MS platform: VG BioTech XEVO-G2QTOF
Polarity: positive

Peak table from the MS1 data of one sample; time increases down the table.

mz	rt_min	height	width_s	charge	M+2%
297.245	10.67	1.1e2	1	-	-
190.954	10.68	1.7e2	2	-	-
255.239	10.68	1.3e2	2	-	-
188.965	10.69	1.4e2	3	-	-
147.073	10.69	1.3e2	2	-	-
255.228	10.69	1.3e2	3	-	-
255.233	10.69	1.6e2	3	-	-
224.157	10.69	1.3e2	1	-	-
284.909	10.70	3.2e2	3	1	-
156.991	10.70	2.4e2	3	-	-
286.899	10.71	1.5e2	2	-	-
121.065	10.71	1.1e2	3	-	-
140.999	10.71	1.7e2	1	-	-
147.933	10.71	1.4e2	4	-	-
131.533	10.71	3.3e2	4	-	-
148.059	10.71	1.7e2	3	-	-
109.521	10.71	1.7e2	3	-	-
185.982	10.72	1.3e2	2	-	-
132.530	10.72	1.8e2	3	-	-
284.902	10.72	1.8e2	2	-	-
114.019	10.72	1.4e2	2	-	-
286.904	10.72	1.4e2	2	-	-
284.267	10.72	1.2e2	3	-	-
160.984	10.73	1.7e2	2	-	-
143.960	10.73	1.2e2	4	-	-
85.073	10.73	1.2e2	2	-	-
130.051	10.73	1.4e2	2	-	-
142.126	10.74	3.1e2	2	-	-
223.982	10.74	2.5e2	4	-	-
182.959	10.74	2.1e2	1	-	-
190.959	10.74	1.5e2	3	-	-
114.015	10.74	1.4e2	3	-	-
284.914	10.74	1.8e2	2	-	-
99.512	10.74	1.2e2	3	-	-
141.983	10.75	3.2e2	4	-	-
91.503	10.75	3.1e2	4	-	-
281.247	10.75	1.3e2	2	-	-
224.160	10.75	1.2e2	3	-	-
176.951	10.75	1.3e2	2	-	-
160.981	10.75	1.2e2	3	-	-
140.995	10.76	2.2e2	1	-	-
286.909	10.76	1.5e2	1	-	-
130.046	10.76	1.5e2	2	-	-
354.413	10.76	1.1e2	1	-	-
141.980	10.76	1.7e2	4	-	-
255.224	10.76	1.4e2	2	-	-
113.016	10.77	3.6e2	9	-	-
223.989	10.77	1.9e2	1	-	-
297.241	10.77	1.8e2	2	-	-
171.144	10.77	1.5e2	1	-	-
188.954	10.78	1.4e2	3	-	-
131.532	10.78	2.3e2	3	-	-
110.022	10.78	2.1e2	1	-	-
153.136	10.78	1.2e2	1	-	-
284.269	10.79	1.9e2	4	-	-
188.959	10.82	1.4e2	3	-	-
91.505	10.82	1.2e2	2	-	-
408.372	10.83	2.1e2	2	-	-
363.310	10.83	1.8e2	4	-	-
173.134	10.83	1.2e2	3	-	-
268.272	10.83	2.6e2	2	-	-
723.487	10.83	1.3e2	1	-	-
199.175	10.84	1.3e2	1	-	-
679.429	10.84	1.2e2	2	-	-
511.268	10.84	1.1e2	2	-	-
112.520	10.85	1.5e2	3	-	-
254.150	10.85	1.1e2	3	-	-
113.019	10.85	1.3e2	3	-	-
253.215	10.85	1.3e2	4	-	-
163.040	10.86	1.7e2	5	-	-
275.260	10.86	1.5e2	2	-	-
91.505	10.86	1.1e2	2	-	-
635.415	10.87	3.1e2	2	-	-
131.532	10.87	1.6e2	2	-	-
591.381	10.87	2.7e2	4	-	-
279.226	10.87	2.0e2	3	-	-
570.448	10.87	1.8e2	2	-	-
144.984	10.87	1.7e2	2	-	-
466.415	10.87	1.6e2	6	-	-
373.262	10.88	2.8e2	3	-	-
449.107	10.88	2.3e2	4	-	-
89.506	10.88	2.1e2	4	-	-
213.222	10.88	1.9e2	2	-	-
353.088	10.88	1.6e2	3	-	-
269.271	10.88	1.2e2	4	-	-
265.254	10.88	3.3e2	4	-	-
465.378	10.88	2.8e2	8	-	-
449.116	10.88	2.1e2	4	-	-
381.088	10.88	2.0e2	4	-	-
247.240	10.88	1.5e2	3	-	-
547.381	10.88	1.4e2	4	-	-
123.080	10.88	1.3e2	4	-	-
199.203	10.88	1.1e2	2	-	-
282.910	10.88	1.1e2	3	-	-
811.518	10.89	1.7e2	2	-	-
269.210	10.89	1.3e2	2	-	-
299.251	10.89	1.2e2	2	-	-
271.221	10.89	1.1e2	3	-	-
591.374	10.90	2.6e2	4	-	-
121.063	10.90	1.2e2	3	-	-
298.248	10.90	1.1e2	2	-	-
526.434	10.90	3.3e2	6	1	-
373.256	10.90	2.8e2	6	-	-
658.506	10.90	2.5e2	5	-	-
445.124	10.90	2.4e2	3	-	-
548.367	10.90	1.7e2	4	-	-
702.528	10.90	1.5e2	5	-	-
259.209	10.90	1.4e2	2	-	-
715.186	10.90	1.2e2	3	-	-
223.989	10.91	2.8e2	9	-	-
679.449	10.91	2.5e2	9	-	-
570.458	10.91	2.0e2	6	-	-
767.485	10.91	1.6e2	5	-	-
615.489	10.91	1.2e2	7	-	-
354.411	10.91	1.1e2	4	-	-
699.420	10.91	1.1e2	2	-	-
411.217	10.91	3.6e2	6	-	-
415.271	10.91	2.8e2	6	-	-
111.116	10.91	2.4e2	2	-	-
255.224	10.91	2.4e2	2	-	-
591.395	10.91	2.3e2	6	-	-
373.270	10.91	1.2e2	3	-	-
352.326	10.92	3.5e2	5	-	-
102.126	10.92	3.1e2	5	-	-
299.257	10.92	2.8e2	4	-	-
679.434	10.92	2.2e2	6	-	-
504.339	10.92	1.5e2	5	-	-
353.317	10.92	1.3e2	3	-	-
641.488	10.92	1.3e2	4	-	-
235.185	10.92	1.2e2	2	-	-
746.556	10.92	1.1e2	2	-	-
123.117	10.93	2.1e2	7	-	-
109.101	10.93	2.0e2	7	-	-
378.335	10.93	2.0e2	3	-	-
723.479	10.93	1.5e2	4	-	-
422.357	10.93	1.5e2	2	-	-
509.404	10.93	1.4e2	3	-	-
416.286	10.93	1.1e2	11	-	-
154.991	10.93	1.0e2	6	-	-
239.233	10.93	1.0e2	2	-	-
554.462	10.93	1.0e2	7	-	-
249.262	10.93	2.8e2	4	-	-
282.250	10.93	2.6e2	13	-	-
182.985	10.93	2.2e2	4	-	-
618.433	10.93	1.6e2	2	-	-
114.091	10.93	1.5e2	4	-	-
511.268	10.93	1.5e2	5	-	-
97.102	10.93	1.4e2	5	-	-
151.096	10.93	1.3e2	8	-	-
81.071	10.93	1.2e2	10	-	-
438.380	10.94	3.5e2	10	-	-
421.358	10.94	3.5e2	4	-	-
263.238	10.94	2.9e2	8	-	-
615.408	10.94	2.7e2	8	-	-
600.410	10.94	1.8e2	5	-	-
240.157	10.94	1.5e2	7	-	-
187.128	10.94	1.5e2	5	-	-
130.157	10.94	1.2e2	7	-	-
633.394	10.94	1.1e2	4	-	-
268.084	10.95	2.6e2	15	-	-
321.218	10.95	1.9e2	9	-	-
269.242	10.95	1.9e2	3	-	-
383.255	10.95	1.8e2	4	-	-
182.960	10.95	1.8e2	11	-	-
289.183	10.95	1.6e2	5	-	-
269.251	10.95	1.5e2	8	-	-
163.114	10.95	1.4e2	8	-	-
253.217	10.95	1.1e2	7	-	-
547.363	10.98	3.4e2	7	-	-
371.259	10.98	3.3e2	7	-	-
235.136	10.98	2.9e2	12	-	-
295.232	10.98	2.3e2	6	-	-
179.068	10.98	2.2e2	5	-	-
315.198	10.98	2.1e2	5	-	-
199.206	10.98	2.0e2	6	-	-
136.062	10.98	1.6e2	5	-	-
189.961	10.98	1.9e2	16	-	-
111.520	10.98	1.7e2	13	-	-
335.196	10.98	1.6e2	6	-	-
110.521	10.98	1.3e2	8	-	-
207.155	10.98	1.1e2	8	-	-
143.127	10.99	2.2e2	5	-	-
195.124	10.99	1.6e2	8	-	-
109.098	10.99	1.2e2	8	-	-
251.187	11.01	2.5e2	11	-	-
100.075	11.01	2.5e2	16	-	-
335.202	11.01	2.2e2	8	-	-
419.320	11.01	1.6e2	3	-	-
154.131	11.01	1.1e2	6	-	-
354.404	11.02	1.6e2	7	-	-
293.200	11.02	1.6e2	6	-	-
114.093	11.02	1.3e2	9	-	-
191.957	11.02	1.3e2	6	-	-
295.223	11.03	2.9e2	12	-	-
170.097	11.03	2.7e2	12	-	-
182.984	11.03	2.3e2	5	-	-
202.181	11.03	1.8e2	9	-	-
441.260	11.03	1.1e2	5	-	-
391.285	11.05	2.4e2	10	-	-
269.246	11.05	1.4e2	5	-	-
